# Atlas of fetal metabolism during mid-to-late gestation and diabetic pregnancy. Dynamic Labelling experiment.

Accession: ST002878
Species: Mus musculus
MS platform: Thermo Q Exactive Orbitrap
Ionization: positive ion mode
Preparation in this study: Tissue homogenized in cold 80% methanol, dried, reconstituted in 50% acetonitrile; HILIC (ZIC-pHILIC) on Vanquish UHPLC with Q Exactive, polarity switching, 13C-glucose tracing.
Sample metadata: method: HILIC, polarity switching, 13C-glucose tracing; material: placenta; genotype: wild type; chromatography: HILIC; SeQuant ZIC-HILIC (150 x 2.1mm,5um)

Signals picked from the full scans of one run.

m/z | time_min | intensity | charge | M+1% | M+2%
681.0662 | 9.22 | 1.2e4 | - | - | -
289.0378 | 9.22 | 1.2e4 | - | - | -
286.0279 | 9.22 | 1.1e4 | - | - | -
129.0454 | 9.22 | 9.9e3 | - | - | -
231.0352 | 9.22 | 9.7e3 | - | - | -
424.9580 | 9.22 | 7.2e3 | - | - | -
160.9009 | 9.22 | 4.3e3 | - | - | -
135.1165 | 9.22 | 4.2e3 | - | - | -
215.1020 | 9.22 | 4.1e3 | - | - | -
318.1759 | 9.28 | 3.4e4 | - | - | -
126.0911 | 9.28 | 2.5e4 | - | - | -
375.1129 | 9.28 | 1.2e4 | - | - | -
228.0251 | 9.28 | 9.7e3 | - | - | -
681.3529 | 9.28 | 6.7e3 | - | - | -
249.0458 | 9.28 | 6.1e3 | - | - | -
306.8696 | 9.28 | 5.9e3 | - | - | -
238.1790 | 9.28 | 3.8e3 | - | - | -
309.1643 | 9.34 | 6.2e4 | 1 | 25 | -
551.9647 | 9.34 | 5.9e4 | - | - | -
112.1138 | 9.34 | 3.2e4 | 1 | 16 | -
573.9465 | 9.34 | 2.3e4 | - | - | -
315.1844 | 9.34 | 2.2e4 | - | - | -
291.1542 | 9.34 | 1.9e4 | - | - | -
299.0837 | 9.34 | 1.6e4 | - | - | -
143.1175 | 9.34 | 1.3e4 | - | - | -
595.9299 | 9.34 | 1.1e4 | - | - | -
671.9232 | 9.34 | 9.2e3 | - | - | -
545.9569 | 9.34 | 8.1e3 | - | - | -
596.0589 | 9.34 | 8.0e3 | - | - | -
333.0570 | 9.34 | 7.9e3 | - | - | -
520.2510 | 9.34 | 7.7e3 | - | - | -
121.9660 | 9.34 | 6.9e3 | - | - | -
283.1740 | 9.34 | 4.7e3 | - | - | -
335.1562 | 9.34 | 4.1e3 | - | - | -
290.1446 | 9.40 | 5.0e4 | - | - | -
337.1703 | 9.40 | 5.0e4 | 1 | 29 | -
262.1385 | 9.40 | 3.7e4 | - | - | -
426.9895 | 9.40 | 2.9e4 | - | - | -
112.1158 | 9.40 | 1.8e4 | - | - | -
112.1159 | 9.40 | 1.7e4 | - | - | -
343.1904 | 9.40 | 1.5e4 | - | - | -
448.9713 | 9.40 | 1.4e4 | - | - | -
831.5824 | 9.40 | 1.3e4 | 3 | 164 | -
263.0862 | 9.40 | 1.2e4 | - | - | -
622.0675 | 9.40 | 9.9e3 | - | - | -
341.0940 | 9.40 | 9.6e3 | - | - | -
681.2086 | 9.40 | 9.4e3 | - | - | -
174.0393 | 9.40 | 8.0e3 | - | - | -
470.9534 | 9.40 | 6.9e3 | - | - | -
593.0559 | 9.40 | 6.3e3 | - | - | -
242.8776 | 9.40 | 6.1e3 | - | - | -
204.9220 | 9.40 | 4.9e3 | - | - | -
94.0653 | 9.40 | 4.4e3 | - | - | -
192.0496 | 9.45 | 3.8e4 | - | - | -
831.7492 | 9.45 | 2.0e4 | 3 | 85 | -
649.2157 | 9.45 | 1.9e4 | 1 | 29 | -
621.9424 | 9.45 | 1.5e4 | - | - | -
342.1379 | 9.45 | 9.4e3 | - | - | -
998.2998 | 9.45 | 9.1e3 | - | - | -
993.7035 | 9.51 | 8.4e4 | 1 | 10 | -
993.9037 | 9.51 | 7.8e4 | - | - | -
993.3021 | 9.51 | 7.5e4 | 1 | 41 | -
193.0942 | 9.51 | 7.1e4 | - | - | -
710.5042 | 9.51 | 5.9e4 | - | - | -
994.1050 | 9.51 | 5.2e4 | - | - | -
144.9270 | 9.51 | 4.6e4 | - | - | -
667.2259 | 9.51 | 4.5e4 | 1 | 27 | -
325.1115 | 9.51 | 4.1e4 | - | - | -
827.7515 | 9.51 | 3.9e4 | - | - | -
252.0477 | 9.51 | 3.6e4 | - | - | -
209.0681 | 9.51 | 3.4e4 | - | - | -
828.7540 | 9.51 | 3.3e4 | - | - | -
186.9114 | 9.51 | 3.3e4 | - | - | -
993.1016 | 9.51 | 2.7e4 | - | - | -
234.9168 | 9.51 | 2.3e4 | - | - | -
487.1637 | 9.51 | 2.1e4 | - | - | -
226.9035 | 9.51 | 1.9e4 | - | - | -
220.9243 | 9.51 | 1.5e4 | - | - | -
168.9456 | 9.51 | 1.4e4 | - | - | -
144.9926 | 9.51 | 1.3e4 | - | - | -
711.1887 | 9.51 | 1.3e4 | - | - | -
998.0989 | 9.51 | 1.2e4 | - | - | -
85.0287 | 9.51 | 1.2e4 | - | - | -
809.1643 | 9.51 | 1.1e4 | - | - | -
705.1812 | 9.51 | 1.1e4 | - | - | -
212.0327 | 9.51 | 1.1e4 | - | - | -
78.8806 | 9.51 | 1.0e4 | - | - | -
242.9065 | 9.51 | 1.0e4 | - | - | -
160.9664 | 9.51 | 8.8e3 | - | - | -
997.6994 | 9.51 | 8.3e3 | - | - | -
78.8965 | 9.51 | 8.0e3 | - | - | -
900.2943 | 9.51 | 8.0e3 | - | - | -
112.1174 | 9.51 | 7.7e3 | - | - | -
78.8647 | 9.51 | 7.6e3 | - | - | -
266.8958 | 9.51 | 7.4e3 | - | - | -
78.9124 | 9.51 | 6.4e3 | - | - | -
835.5788 | 9.51 | 5.8e3 | - | - | -
163.0595 | 9.51 | 5.5e3 | - | - | -
184.9194 | 9.51 | 5.4e3 | - | - | -
713.0711 | 9.51 | 5.4e3 | - | - | -
